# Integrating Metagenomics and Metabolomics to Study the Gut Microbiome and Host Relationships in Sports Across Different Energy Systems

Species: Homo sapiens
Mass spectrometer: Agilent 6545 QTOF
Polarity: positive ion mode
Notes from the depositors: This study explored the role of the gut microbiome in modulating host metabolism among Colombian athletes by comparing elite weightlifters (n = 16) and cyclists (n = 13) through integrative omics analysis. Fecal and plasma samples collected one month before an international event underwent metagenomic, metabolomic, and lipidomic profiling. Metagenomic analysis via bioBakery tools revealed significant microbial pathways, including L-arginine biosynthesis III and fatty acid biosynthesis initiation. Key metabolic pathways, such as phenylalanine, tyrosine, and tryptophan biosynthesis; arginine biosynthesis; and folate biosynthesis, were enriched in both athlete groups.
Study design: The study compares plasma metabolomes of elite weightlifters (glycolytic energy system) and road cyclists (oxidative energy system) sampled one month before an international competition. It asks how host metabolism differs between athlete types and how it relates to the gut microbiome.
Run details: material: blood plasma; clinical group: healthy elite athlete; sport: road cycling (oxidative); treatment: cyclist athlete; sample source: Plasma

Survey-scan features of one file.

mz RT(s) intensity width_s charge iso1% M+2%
113.984 1172 1.6e3 55 - - -
170.867 1172 1.4e3 26 - - -
161.870 1173 6.4e3 50 - - -
70.950 1173 1.8e3 64 - - -
118.943 1174 5.1e3 76 - - -
97.933 1174 3.2e3 22 - - -
82.938 1174 2.8e3 4 - - -
195.875 1174 1.8e3 23 - - -
159.874 1174 1.4e3 10 - - -
507.724 1174 1.3e3 29 - - -
74.945 1175 2.3e3 37 - - -
122.964 1175 2.0e3 23 - - -
73.969 1175 2.0e3 73 - - -
244.867 1175 1.8e3 31 - - -
324.802 1175 1.3e3 16 - - -
189.865 1175 1.3e3 24 - - -
98.951 1175 1.3e3 7 - - -
453.729 1175 1.2e3 19 - - -
208.883 1176 4.7e3 29 - - -
100.951 1176 4.3e3 10 - - -
178.922 1176 2.7e3 7 - - -
316.796 1176 2.1e3 60 - - -
109.943 1176 1.7e3 29 - - -
202.872 1177 1.7e3 26 - - -
86.945 1177 1.5e3 50 - - -
95.952 1177 1.2e3 31 - - -
613.638 1178 1.1e3 25 - - -
74.937 1179 1.9e3 41 - - -
102.955 1180 1.2e3 22 - - -
88.968 1180 1.2e3 21 - - -
91.948 1181 2.3e3 11 - - -
125.927 1181 1.3e3 9 - - -
435.716 1181 1.1e3 7 - - -
118.967 1182 2.2e3 17 - - -
67.935 1183 2.2e3 10 - - -
106.953 1183 1.3e3 19 - - -
89.932 1183 1.3e3 7 - - -
86.937 1184 3.7e3 38 - - -
105.945 1186 2.5e3 18 - - -
296.805 1187 1.4e3 8 - - -
99.976 1194 2.7e3 8 - - -
96.938 1194 2.1e3 7 - - -
55.942 1194 1.3e3 9 - - -
381.298 1196 1.3e3 16 - - -
90.957 1198 3.1e3 27 - - -
91.948 1199 1.5e3 6 - - -
170.914 1205 1.6e3 14 - - -
188.876 1207 1.6e3 7 - - -
91.948 1212 1.2e3 14 - - -
72.954 1213 7.1e3 6 - - -
122.054 1214 1.2e3 12 - - -
105.946 1215 1.5e3 14 - - -
165.055 1216 1.1e3 10 - - -
302.019 1218 2.2e3 50 1 24 -
67.998 1224 1.5e3 5 - - -
162.878 1227 1.8e3 7 - - -
353.267 1229 1.1e3 35 - - -
90.957 1230 2.4e3 11 - - -
83.941 1230 1.2e3 7 - - -
100.944 1241 1.1e3 22 - - -
162.878 1242 1.2e3 6 - - -
105.945 1243 1.2e3 16 - - -
101.941 1245 1.7e3 7 - - -
79.006 1245 1.4e3 93 - - -
80.993 1246 1.2e3 15 - - -
99.925 1252 1.2e3 5 - - -
91.955 1254 2.3e3 6 - - -
96.961 1255 1.4e3 4 - - -
105.945 1258 1.3e3 13 - - -
58.998 1261 1.1e3 7 - - -
100.948 1265 1.2e3 44 - - -
98.983 1268 1.4e3 8 - - -
136.908 1270 1.2e3 8 - - -
67.998 1275 1.9e3 15 - - -
77.039 1280 1.7e3 10 - - -
122.054 1280 1.2e3 16 - - -
101.941 1281 1.2e3 5 - - -
60.995 1282 1.2e3 50 - - -
206.917 1288 1.4e3 12 - - -
118.098 1288 1.1e3 31 - - -
73.938 1294 1.9e3 22 - - -
87.945 1295 1.2e3 4 - - -
100.949 1304 1.2e3 16 - - -
112.099 1309 1.3e3 7 - - -
80.993 1311 1.3e3 4 - - -
160.061 1311 1.1e3 8 - - -
